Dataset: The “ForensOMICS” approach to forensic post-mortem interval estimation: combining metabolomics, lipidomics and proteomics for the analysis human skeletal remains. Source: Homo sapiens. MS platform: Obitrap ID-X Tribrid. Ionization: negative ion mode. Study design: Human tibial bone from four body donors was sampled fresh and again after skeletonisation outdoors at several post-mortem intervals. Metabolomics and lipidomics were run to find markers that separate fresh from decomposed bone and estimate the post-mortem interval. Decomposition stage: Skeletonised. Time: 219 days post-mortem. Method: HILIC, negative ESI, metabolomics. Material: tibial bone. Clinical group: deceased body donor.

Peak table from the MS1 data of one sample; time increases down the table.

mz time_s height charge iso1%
619.401 122 9.0e4 1 42
725.386 122 6.8e4 1 69
852.478 122 6.7e4 1 64
531.327 122 6.3e4 - -
910.492 122 4.6e4 - -
429.298 122 4.6e4 - -
695.457 122 3.7e4 - -
630.369 123 1.2e5 1 35
1074.721 123 9.3e4 1 69
1122.720 123 8.9e4 1 85
509.098 123 6.8e4 - -
658.424 123 4.8e4 - -
447.311 123 4.6e4 - -
381.245 123 4.2e4 - -
446.289 123 3.6e4 - -
620.340 123 3.1e4 - -
805.479 124 9.9e4 - -
669.431 124 7.4e4 - -
483.271 124 6.9e4 - -
823.498 124 5.8e4 - -
892.502 124 5.3e4 - -
596.999 124 5.3e4 - -
425.254 124 4.9e4 - -
789.486 124 4.0e4 - -
671.436 124 3.9e4 - -
603.500 124 3.7e4 - -
658.329 124 3.2e4 - -
1054.751 124 8.5e4 1 62
353.214 124 5.6e4 - -
581.047 124 4.6e4 - -
709.473 124 4.3e4 - -
584.364 124 4.0e4 - -
922.529 124 3.8e4 - -
445.294 124 3.7e4 - -
631.999 124 3.7e4 - -
538.263 124 3.7e4 - -
745.617 124 3.4e4 - -
445.240 124 2.8e4 - -
625.448 125 1.1e5 - -
657.420 125 1.1e5 - -
715.437 125 9.5e4 - -
867.532 125 9.4e4 1 60
501.201 125 9.4e4 - -
607.456 125 8.7e4 - -
1066.993 125 8.3e4 - -
928.445 125 7.4e4 - -
1088.737 125 7.1e4 1 65
631.531 125 7.1e4 - -
461.325 125 6.5e4 1 41
509.287 125 5.9e4 - -
829.414 125 5.5e4 1 62
629.516 125 5.1e4 - -
705.409 125 5.1e4 - -
515.198 125 4.9e4 - -
1102.752 125 4.6e4 1 106
451.341 125 4.2e4 - -
395.315 125 4.1e4 - -
792.522 125 4.0e4 - -
387.217 125 3.4e4 - -
431.030 125 3.1e4 - -
534.283 125 3.0e4 - -
431.315 125 2.8e4 - -
507.331 125 2.8e4 - -
435.232 125 8.8e4 - -
940.503 125 6.0e4 - -
690.427 125 5.4e4 - -
862.440 125 4.1e4 - -
499.435 125 3.5e4 - -
477.320 125 3.5e4 - -
356.279 125 3.3e4 - -
1082.778 125 3.0e4 - -
369.299 125 2.8e4 - -
449.327 126 6.3e4 - -
696.433 126 4.2e4 - -
363.219 126 2.8e4 - -
833.547 127 1.0e5 - -
1068.768 127 7.0e4 1 68
499.204 127 6.8e4 - -
723.489 127 5.3e4 1 61
769.530 127 3.5e4 - -
838.559 127 3.5e4 - -
571.207 127 3.2e4 - -
484.308 127 3.2e4 - -
642.005 127 3.0e4 - -
960.603 127 2.8e4 - -
503.220 127 4.7e4 - -
627.462 127 3.3e4 - -
632.534 127 2.8e4 - -
713.465 128 5.4e4 - -
828.451 128 4.9e4 - -
613.109 128 4.7e4 - -
557.263 128 4.3e4 - -
460.306 128 4.1e4 - -
492.284 128 3.2e4 - -
580.289 128 3.1e4 - -
906.518 128 9.1e4 - -
424.247 128 9.1e4 - -
894.459 128 8.3e4 1 44
834.550 128 7.2e4 - -
888.545 128 6.5e4 - -
1034.780 128 6.4e4 1 77
353.229 128 5.4e4 - -
651.372 128 4.8e4 - -
1046.779 128 4.5e4 1 69
505.315 128 4.4e4 - -
375.040 128 4.0e4 - -
879.516 128 4.0e4 - -
609.471 128 3.9e4 - -
417.284 128 3.4e4 - -
774.091 128 3.1e4 - -
742.495 128 3.0e4 - -
650.865 128 3.0e4 - -
689.392 128 2.9e4 - -
725.504 129 1.5e5 1 33
375.255 129 3.0e4 - -
715.475 130 5.9e4 - -
665.006 130 3.9e4 - -
662.991 130 3.5e4 - -
794.977 130 2.8e4 - -
415.316 130 4.8e4 - -
482.354 130 3.7e4 - -
688.386 130 3.0e4 - -
385.305 130 2.9e4 - -
649.086 130 2.8e4 - -
414.169 130 2.7e4 - -
727.476 131 1.0e5 1 37
807.510 131 9.4e4 1 40
659.115 131 7.3e4 1 67
481.351 131 6.4e4 - -
644.384 131 6.3e4 - -
589.445 131 5.8e4 - -
616.985 131 5.3e4 - -
617.516 131 4.8e4 - -
600.107 131 4.0e4 - -
646.399 131 3.9e4 - -
676.105 131 3.5e4 - -
573.088 131 3.5e4 1 59
878.519 131 2.9e4 - -
681.001 131 1.3e5 - -
756.509 131 1.1e5 - -
731.490 131 9.9e4 1 40
851.481 131 6.5e4 - -
754.494 131 5.5e4 - -
667.405 131 5.1e4 - -
450.261 131 4.7e4 - -
773.092 131 4.4e4 - -
584.118 131 4.2e4 1 51
655.066 131 2.9e4 - -
583.117 132 5.6e4 - -
645.387 132 4.3e4 - -
714.468 132 2.9e4 - -
685.362 132 3.5e4 - -
651.470 132 2.9e4 - -
811.454 132 2.9e4 - -
494.150 132 2.8e4 - -
375.164 133 2.9e4 - -
469.292 133 2.7e4 - -
421.046 133 5.7e4 - -
757.513 133 5.4e4 - -
438.261 133 4.0e4 - -
383.315 133 3.9e4 - -
704.443 133 3.4e4 - -
456.342 133 3.0e4 - -
541.318 133 2.8e4 - -
751.519 134 1.2e5 1 50
394.294 134 7.6e4 - -
741.491 134 5.7e4 - -
367.082 134 5.3e4 - -
624.436 134 5.3e4 - -
730.997 134 4.5e4 - -
395.242 134 4.2e4 - -
855.501 134 3.9e4 - -
391.283 134 3.0e4 - -
511.083 134 7.6e4 1 27
473.328 134 7.4e4 1 34
865.496 134 4.1e4 1 61
547.180 134 3.1e4 - -
743.506 135 1.5e5 1 42
867.511 135 1.1e5 1 63
465.320 135 1.0e5 1 28
617.382 135 8.6e4 - -
770.525 135 7.9e4 1 47
519.404 135 4.6e4 - -
957.510 135 4.1e4 - -
421.330 135 3.2e4 - -
376.251 135 2.9e4 - -
503.299 135 2.8e4 - -
1030.490 135 2.8e4 - -
572.341 135 2.8e4 - -
530.253 136 5.7e4 1 36
821.522 136 3.9e4 - -
684.423 136 3.1e4 - -
361.826 136 3.1e4 - -
521.080 136 3.0e4 - -
610.416 136 9.6e4 1 41
962.502 136 9.5e4 1 48
521.419 136 9.3e4 1 30
930.493 136 5.4e4 1 68
479.336 136 5.0e4 1 31
715.002 136 4.6e4 - -
365.820 136 4.2e4 - -
472.305 136 4.0e4 1 41
797.398 136 3.6e4 1 40
459.309 136 3.6e4 - -
485.328 136 3.5e4 - -
700.411 136 3.2e4 - -
1054.497 136 2.8e4 1 87
475.341 137 1.4e5 1 35
445.258 137 1.0e5 - -
363.823 137 5.5e4 - -
399.321 137 4.6e4 - -
510.343 137 3.6e4 - -
477.392 137 3.1e4 1 42
369.096 137 2.7e4 - -
627.144 137 2.7e4 - -
683.421 137 5.0e4 - -
618.386 137 4.3e4 - -
574.363 137 3.5e4 - -
773.445 137 3.0e4 - -
623.432 138 1.3e5 - -
428.315 138 6.5e4 - -
513.099 138 4.5e4 - -
515.096 138 4.1e4 - -
688.129 138 2.8e4 - -
687.128 139 3.3e4 - -
516.281 139 4.6e4 - -
464.276 139 3.9e4 1 35
803.619 139 3.4e4 - -
535.383 139 3.1e4 - -
718.458 139 2.8e4 - -
655.440 140 5.3e4 1 37
613.333 140 4.2e4 - -
731.329 140 4.1e4 - -
634.379 140 2.7e4 - -
475.377 140 2.7e4 - -
397.330 140 1.2e5 1 25
497.091 140 5.6e4 - -
559.045 140 3.1e4 - -
499.088 140 2.7e4 - -
507.119 141 1.4e5 1 39
517.352 141 5.9e4 - -
631.531 141 4.3e4 - -
647.107 141 3.8e4 1 61
507.331 141 3.8e4 - -
498.092 141 3.7e4 - -
706.454 141 3.2e4 - -
683.311 141 3.1e4 - -
727.387 141 2.9e4 - -
539.334 141 2.9e4 - -
545.347 141 2.7e4 - -
755.510 141 2.7e4 - -
525.323 141 8.4e4 1 33
479.138 141 7.9e4 - -
773.375 141 7.6e4 - -
481.135 141 5.9e4 - -
516.352 141 5.4e4 - -
471.346 141 5.3e4 - -
592.464 141 4.5e4 - -
518.331 141 3.6e4 - -
1008.052 141 3.6e4 - -
1049.001 141 3.6e4 - -
380.315 141 3.4e4 - -
618.438 141 3.3e4 - -
607.323 141 3.3e4 - -
509.290 141 2.8e4 - -
765.535 141 2.8e4 - -
593.332 141 2.7e4 - -
653.402 142 8.4e4 1 48
1031.057 143 1.2e5 2 115
479.371 143 3.7e4 - -
605.334 143 3.4e4 - -
724.464 143 1.3e5 1 46
674.125 143 4.8e4 - -
471.367 143 3.0e4 - -
482.287 143 2.8e4 - -
503.408 143 2.8e4 - -
669.456 144 1.6e5 1 37
459.273 144 1.1e5 1 34
511.307 144 6.1e4 - -
847.110 144 4.1e4 1 80
451.341 144 3.9e4 - -
492.316 144 3.6e4 1 52
674.431 144 3.1e4 - -
1008.555 144 2.9e4 - -
558.368 144 2.9e4 - -
540.328 144 1.6e5 1 25
691.395 144 1.5e5 1 45
655.417 144 1.3e5 1 54
718.414 144 1.1e5 1 43
733.133 144 7.9e4 1 58
603.406 144 6.7e4 1 41
815.401 144 4.4e4 1 71
614.396 144 3.5e4 - -
1038.066 144 3.3e4 1 77
423.346 144 3.2e4 - -
457.315 144 2.9e4 - -
688.417 144 2.8e4 - -
657.136 145 7.4e4 1 63
394.331 145 4.2e4 - -
608.319 145 3.0e4 - -
447.090 145 2.9e4 - -
419.335 145 2.8e4 - -
730.327 146 6.9e4 - -
522.326 146 5.9e4 1 35
491.248 146 4.5e4 - -
435.346 146 3.4e4 - -
750.124 146 3.3e4 - -
672.416 146 3.0e4 - -
750.479 146 2.8e4 1 63
506.331 146 6.2e4 - -
608.441 146 4.2e4 - -
517.315 146 3.3e4 - -
593.476 147 1.2e5 1 36
591.460 147 1.0e5 - -
772.374 147 9.0e4 - -
566.344 147 6.6e4 1 35
613.393 147 6.3e4 - -
452.276 147 5.7e4 - -
661.397 147 3.2e4 - -
455.351 147 2.7e4 - -
639.409 147 1.6e5 - -
493.067 147 1.3e5 1 39
559.344 147 8.9e4 - -
687.412 147 4.7e4 - -
463.287 147 4.4e4 - -
581.422 147 4.2e4 - -
515.336 147 2.8e4 - -
433.100 147 2.8e4 - -
377.242 147 2.7e4 - -
576.428 148 1.2e5 1 33
411.346 148 7.4e4 1 29
478.292 148 5.7e4 - -
479.329 148 5.2e4 1 44
523.434 148 5.1e4 1 38
779.550 148 4.3e4 1 48
517.297 148 3.5e4 - -
553.329 148 3.3e4 - -
571.434 148 3.1e4 - -
635.505 148 2.9e4 - -
417.335 148 2.7e4 - -
619.186 148 4.0e4 1 43
441.193 148 3.3e4 - -
505.210 150 1.4e5 1 34
487.344 150 8.5e4 1 27
355.320 150 8.3e4 1 27
421.297 150 6.3e4 - -
637.393 150 4.8e4 - -
719.384 150 3.4e4 - -
495.180 150 3.3e4 - -
416.282 150 8.5e4 - -
465.301 150 7.3e4 - -
551.466 151 5.8e4 - -
353.141 151 4.5e4 - -
701.162 151 3.7e4 1 63
422.326 151 3.4e4 - -
595.491 151 5.1e4 - -
579.224 151 4.8e4 - -
560.347 151 4.0e4 - -
684.338 151 3.6e4 - -
697.487 151 2.9e4 - -
405.266 152 1.4e5 1 27
503.409 152 9.7e4 1 40
467.318 152 5.7e4 1 33
547.401 152 5.3e4 1 50
553.034 152 5.1e4 1 50
577.227 152 5.0e4 - -
1038.566 152 3.1e4 - -
671.381 153 4.9e4 - -
406.013 153 5.4e4 - -
408.011 153 3.7e4 - -
449.360 153 3.0e4 - -
481.297 153 2.7e4 - -
451.308 154 6.8e4 - -
382.331 154 6.8e4 - -
616.412 154 5.1e4 - -
412.121 154 4.8e4 - -
566.178 154 4.0e4 - -
519.404 154 3.2e4 - -
623.432 154 1.1e5 - -
477.302 155 5.9e4 - -
506.289 155 5.8e4 1 50
761.147 155 3.6e4 1 60
498.216 155 3.5e4 - -
406.343 155 3.4e4 - -
627.405 155 3.0e4 - -
615.409 155 1.1e5 - -
580.359 155 6.8e4 - -
499.362 155 5.6e4 1 31
379.156 155 5.0e4 - -
583.437 155 3.9e4 1 41
475.287 155 3.7e4 - -
793.567 155 2.9e4 - -
663.165 156 5.7e4 1 45
602.443 156 3.4e4 - -
438.287 156 3.3e4 - -
420.295 156 2.7e4 - -
685.397 156 2.7e4 - -
571.109 157 1.0e5 1 60
372.274 157 7.2e4 1 26
374.210 157 4.2e4 - -
